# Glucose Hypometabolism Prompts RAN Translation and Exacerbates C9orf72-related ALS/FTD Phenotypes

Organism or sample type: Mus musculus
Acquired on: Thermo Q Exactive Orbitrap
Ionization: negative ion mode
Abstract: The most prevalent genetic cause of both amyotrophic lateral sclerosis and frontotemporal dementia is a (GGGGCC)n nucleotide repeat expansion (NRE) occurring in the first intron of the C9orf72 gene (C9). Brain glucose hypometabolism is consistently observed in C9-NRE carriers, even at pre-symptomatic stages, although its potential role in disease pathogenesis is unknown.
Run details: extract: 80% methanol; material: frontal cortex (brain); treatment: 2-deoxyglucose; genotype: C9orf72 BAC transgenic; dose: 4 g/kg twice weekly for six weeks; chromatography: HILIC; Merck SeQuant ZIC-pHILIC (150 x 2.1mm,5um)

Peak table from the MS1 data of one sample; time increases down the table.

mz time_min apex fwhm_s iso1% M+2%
257.175 9.75 3.4e4 6 - -
141.055 9.75 3.0e4 14 - -
256.236 9.75 3.0e4 31 - -
138.031 9.75 2.9e4 37 - -
304.027 9.77 1.2e5 29 - -
88.019 9.77 8.4e4 12 - -
249.120 9.77 5.6e4 10 - -
239.140 9.77 4.8e4 39 - -
157.006 9.77 4.2e4 77 - -
150.019 9.77 3.0e4 94 - -
148.040 9.77 2.4e4 60 - -
125.018 9.79 3.6e5 14 - -
228.081 9.79 2.9e5 12 10 -
161.057 9.79 2.9e5 11 - -
141.980 9.79 1.6e5 13 - -
214.039 9.79 1.5e5 11 - -
676.321 9.79 6.6e4 19 - -
169.008 9.79 5.9e4 13 - -
112.055 9.79 4.7e4 17 - -
313.004 9.79 4.4e4 18 - -
98.007 9.79 3.7e4 13 - -
335.073 9.79 3.7e4 6 - -
172.025 9.79 3.6e4 75 - -
356.167 9.79 3.2e4 8 - -
274.129 9.79 2.8e4 6 - -
129.030 9.79 2.5e4 31 - -
110.036 9.81 2.3e5 31 - -
358.135 9.81 8.4e4 12 - -
318.012 9.81 5.0e4 10 - -
238.050 9.81 4.3e4 13 - -
100.012 9.81 3.6e4 27 - -
112.012 9.81 3.6e4 25 - -
97.004 9.81 2.6e4 14 - -
142.014 9.81 2.5e4 29 - -
112.020 9.81 2.1e4 17 - -
189.040 9.83 3.5e5 11 - -
74.025 9.83 3.5e5 11 - -
108.020 9.83 2.1e5 22 - -
72.009 9.83 2.0e5 11 - -
122.025 9.83 2.0e5 24 - -
